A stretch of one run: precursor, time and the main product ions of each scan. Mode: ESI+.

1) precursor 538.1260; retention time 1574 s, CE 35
**very strong, above 60% of base peak** 334.0367 / 409.0969
**strong, 25-60%** 335.0389 / 410.1248
**medium, 5-25%** 231.0677 / 306.0256 / 520.2748 / 521.2357
**weak, below 5%** 307.1375 / 317.1405

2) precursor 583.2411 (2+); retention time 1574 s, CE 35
**very strong, above 60% of base peak** 333.9670 / 361.0010 / 520.4297 / 565.2650
**strong, 25-60%** 256.1593 / 276.1758 / 306.2775 / 315.3355 / 319.3594 / 335.2068 / 381.0425 / 401.1268 / 406.4325 / 408.8721 / 421.1099 / 436.3010 / 450.2078 / 451.0757 / 463.3004 / 474.2524 / 479.3832 / 518.8857 / 523.1874 / 551.1511 / 566.3271 / 574.2733 / 787.8096
**medium, 5-25%** 290.1521 / 376.7291 / 403.3276 / 489.5701 / 507.3640 / 517.9797 / 537.2321 / 575.0088 / 814.5414

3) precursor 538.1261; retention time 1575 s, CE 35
**very strong, above 60% of base peak** 334.0820 / 409.0687
**medium, 5-25%** 231.0750 / 306.1050 / 520.2563
**weak, below 5%** 317.1263

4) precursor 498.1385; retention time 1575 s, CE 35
**very strong, above 60% of base peak** 438.0298
**strong, 25-60%** 335.9744
**medium, 5-25%** 275.9956 / 378.0318
**weak, below 5%** 360.0406 / 420.0543

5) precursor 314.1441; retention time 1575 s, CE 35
**very strong, above 60% of base peak** 296.7762
**medium, 5-25%** 134.9563 / 286.3278 / 295.8854

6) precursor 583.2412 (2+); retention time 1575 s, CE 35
**very strong, above 60% of base peak** 565.0629 / 664.5788
**strong, 25-60%** 317.1762 / 334.1818 / 361.0030 / 421.2028 / 485.2338 / 514.1691 / 523.4736 / 547.2199 / 567.3607 / 573.9557 / 623.2202 / 801.4355
**medium, 5-25%** 375.0651 / 404.5115 / 432.9205 / 435.0563 / 436.1912 / 451.4019 / 467.6330 / 483.3851 / 484.5314 / 487.8621 / 493.1567 / 507.3580 / 514.9256 / 527.4316 / 535.1251 / 552.9869 / 555.7349 / 562.5035 / 563.4516 / 612.4672 / 665.6495 / 666.5371

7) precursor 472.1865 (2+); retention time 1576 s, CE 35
**very strong, above 60% of base peak** 360.9853
**medium, 5-25%** 249.8657 / 499.1829
**weak, below 5%** 331.0340 / 361.8564 / 439.0418

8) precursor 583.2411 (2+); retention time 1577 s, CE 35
**very strong, above 60% of base peak** 334.0057 / 421.0765 / 471.3773 / 564.8700 / 565.5596 / 574.2752 / 665.4078
**strong, 25-60%** 273.2028 / 349.1956 / 361.3134 / 373.3119 / 383.6305 / 384.2493 / 401.1183 / 403.3587 / 413.1756 / 448.9150 / 452.7361 / 453.5066 / 474.3344 / 479.1575 / 515.6191 / 517.9804 / 523.9615 / 535.4796 / 537.1766 / 547.1483 / 574.9299 / 646.4969 / 664.4236 / 801.8676 / 822.7856 / 858.7916
**medium, 5-25%** 231.2312 / 316.3265 / 459.5873

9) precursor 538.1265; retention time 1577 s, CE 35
**very strong, above 60% of base peak** 334.0433 / 409.1183
**medium, 5-25%** 231.1181 / 306.1154 / 317.0720 / 520.2980

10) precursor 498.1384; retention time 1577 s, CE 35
**very strong, above 60% of base peak** 438.0068
**strong, 25-60%** 335.9907
**medium, 5-25%** 276.0558 / 360.0367 / 378.0203
**weak, below 5%** 420.0735

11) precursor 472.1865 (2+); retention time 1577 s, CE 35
**very strong, above 60% of base peak** 361.0168
**medium, 5-25%** 250.0276 / 499.1362
**weak, below 5%** 330.8810

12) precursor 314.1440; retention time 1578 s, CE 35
**very strong, above 60% of base peak** 296.8366
**medium, 5-25%** 134.8774 / 295.7715

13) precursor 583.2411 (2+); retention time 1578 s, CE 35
**very strong, above 60% of base peak** 361.0417 / 472.1595 / 523.3210 / 566.7871 / 573.8726 / 683.4661
**strong, 25-60%** 306.2024 / 334.0372 / 354.3735 / 363.5237 / 376.9127 / 382.6497 / 383.8542 / 407.3834 / 436.0052 / 449.5835 / 460.2559 / 479.1667 / 489.4616 / 490.1749 / 497.0386 / 513.8480 / 537.3461 / 538.8409 / 547.0355 / 555.0276 / 564.7350 / 565.4316 / 568.1608 / 664.7440
**medium, 5-25%** 409.1760 / 462.8929 / 491.3214 / 543.1105 / 580.5493 / 791.9857

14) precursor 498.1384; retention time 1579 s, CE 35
**very strong, above 60% of base peak** 438.0404
**strong, 25-60%** 335.9670
**medium, 5-25%** 275.9657 / 378.0908
**weak, below 5%** 360.0400 / 420.0867

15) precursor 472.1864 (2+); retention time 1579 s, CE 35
**very strong, above 60% of base peak** 361.0244
**medium, 5-25%** 250.0080 / 499.1229
**weak, below 5%** 331.0582 / 361.7747 / 439.2078

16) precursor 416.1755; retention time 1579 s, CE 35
**very strong, above 60% of base peak** 338.9724
**strong, 25-60%** 321.0306
**medium, 5-25%** 162.9574 / 320.2734 / 338.3661

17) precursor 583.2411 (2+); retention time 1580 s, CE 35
**very strong, above 60% of base peak** 471.9492
**strong, 25-60%** 361.0867 / 455.1528 / 479.2798 / 565.3086 / 566.2429
**medium, 5-25%** 233.1636 / 251.1474 / 270.3982 / 292.1632 / 331.3972 / 334.0330 / 336.1999 / 338.9848 / 343.2966 / 352.1962 / 362.1442 / 374.7837 / 385.1714 / 406.2366 / 409.0043 / 412.8839 / 421.1735 / 422.1715 / 449.5413 / 451.2756 / 490.4687 / 494.3751 / 511.1542 / 523.0154 / 530.4539 / 536.6575 / 538.3352 / 539.3771 / 548.2484 / 554.0563

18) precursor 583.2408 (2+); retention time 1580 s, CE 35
**very strong, above 60% of base peak** 420.3422 / 484.5291 / 565.3594
**strong, 25-60%** 361.1860 / 375.1224 / 407.1510 / 436.2389 / 471.5869 / 487.9830 / 502.4868 / 521.3223 / 522.9230 / 547.3501
**medium, 5-25%** 231.1886 / 257.1672 / 312.0738 / 316.3024 / 339.4343 / 354.9520 / 385.3782 / 399.1749 / 400.6392 / 410.3573 / 421.3514 / 450.4142 / 451.2476 / 453.0158 / 465.3503 / 474.9720 / 492.4156 / 505.2190 / 514.4040 / 519.1434 / 532.2219 / 538.0457 / 574.0696

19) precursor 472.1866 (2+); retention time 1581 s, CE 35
**very strong, above 60% of base peak** 361.0039
**medium, 5-25%** 250.0184 / 499.0859
**weak, below 5%** 331.0107 / 361.8379

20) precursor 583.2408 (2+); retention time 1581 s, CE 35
**very strong, above 60% of base peak** 361.0859
**strong, 25-60%** 451.3199 / 455.1758 / 478.8428 / 560.2051 / 566.1881 / 574.1226
**medium, 5-25%** 231.3385 / 274.0763 / 317.2368 / 318.1418 / 345.4899 / 359.8729 / 362.2298 / 375.0093 / 380.3472 / 386.1927 / 408.9645 / 421.0549 / 437.3039 / 440.2437 / 450.4051 / 470.2318 / 472.2745 / 477.5875 / 485.5177 / 490.6343 / 501.2668 / 506.1686 / 509.2126 / 542.5190 / 548.3472 / 565.2750 / 567.2073 / 665.4841 / 720.4825

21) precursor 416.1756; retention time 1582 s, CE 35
**very strong, above 60% of base peak** 338.9276
**strong, 25-60%** 320.9789
**medium, 5-25%** 162.9292 / 320.3670 / 338.1483 / 398.8159
**weak, below 5%** 222.8430 / 398.1330

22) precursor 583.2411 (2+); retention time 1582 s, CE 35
**very strong, above 60% of base peak** 400.8801 / 565.3517
**strong, 25-60%** 334.0856 / 363.1207 / 419.1255 / 420.9110 / 449.9214 / 450.6477 / 451.3356 / 453.2639 / 485.0562 / 492.4282 / 537.3511 / 664.4588
**medium, 5-25%** 250.0253 / 306.0380 / 313.2798 / 318.9006 / 335.2806 / 356.1173 / 405.7576 / 408.3998 / 409.2013 / 410.0125 / 432.2596 / 462.3962 / 472.1479 / 479.3023 / 483.5612 / 489.4032 / 490.6594 / 517.4282 / 523.2255 / 549.0210 / 566.2980 / 799.9073

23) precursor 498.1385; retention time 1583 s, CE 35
**very strong, above 60% of base peak** 438.0178
**strong, 25-60%** 335.9731
**medium, 5-25%** 276.0950 / 378.0197
**weak, below 5%** 360.1280 / 420.0790

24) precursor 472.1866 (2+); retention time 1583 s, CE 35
**very strong, above 60% of base peak** 361.0058
**medium, 5-25%** 250.0297 / 499.2464
**weak, below 5%** 330.9118 / 361.6787 / 439.0429

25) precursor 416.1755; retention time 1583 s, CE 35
**very strong, above 60% of base peak** 321.0306 / 339.0629
**medium, 5-25%** 162.8590 / 320.1618 / 398.7789
**weak, below 5%** 222.9062 / 302.8054 / 356.1938 / 398.1638

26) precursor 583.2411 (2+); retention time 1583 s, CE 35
**very strong, above 60% of base peak** 361.2275
**strong, 25-60%** 250.0719 / 335.8663 / 411.3331 / 455.1318 / 542.9448 / 565.2603 / 566.3338
**medium, 5-25%** 181.1570 / 287.3019 / 315.3577 / 316.4910 / 334.0712 / 334.9711 / 337.2307 / 385.5439 / 397.2245 / 399.2851 / 401.2576 / 403.2188 / 405.9257 / 431.0089 / 437.2316 / 449.3062 / 451.4350 / 462.2307 / 471.9647 / 508.9807 / 514.2599 / 521.4727 / 522.9736 / 527.4767 / 537.6771 / 556.4423 / 567.2003 / 769.2579

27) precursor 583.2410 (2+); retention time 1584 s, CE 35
**very strong, above 60% of base peak** 450.3394 / 568.4647
**strong, 25-60%** 334.1036 / 400.9688 / 406.9133 / 420.1131 / 462.2041 / 472.6274 / 489.2419 / 492.1071 / 501.6301 / 508.0485 / 523.1465 / 538.0223 / 542.8140 / 547.1520 / 562.9772 / 564.4023 / 565.2769 / 574.5981 / 715.1382
**medium, 5-25%** 258.0353 / 316.9362 / 335.1356 / 352.2385 / 359.1974 / 361.1775 / 375.0505 / 384.7731 / 409.0828 / 421.2353 / 463.0654 / 479.2458 / 536.7400 / 540.7778 / 566.2296

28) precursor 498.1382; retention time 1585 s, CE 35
**very strong, above 60% of base peak** 438.0206
**strong, 25-60%** 275.9910 / 335.9871
**medium, 5-25%** 378.0451
**weak, below 5%** 360.1534 / 420.0484

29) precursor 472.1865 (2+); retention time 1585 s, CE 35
**very strong, above 60% of base peak** 360.9940
**medium, 5-25%** 250.0446 / 499.1648
**weak, below 5%** 361.7088

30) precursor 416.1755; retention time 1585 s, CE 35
**very strong, above 60% of base peak** 338.9099
**strong, 25-60%** 320.9994
**medium, 5-25%** 320.3486 / 338.2056 / 398.6556
**weak, below 5%** 162.8750 / 222.8234 / 302.9132

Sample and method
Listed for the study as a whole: Petroselinum crispum, blank sample
Acquired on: LTQ-FT (Thermo Fisher Scientific)
Run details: treatment: cultivation shelf grown; organism: Petroselinum crispum; tissue: shoot; cultivar: Paramount
Title: LC-MS analysis of parsley
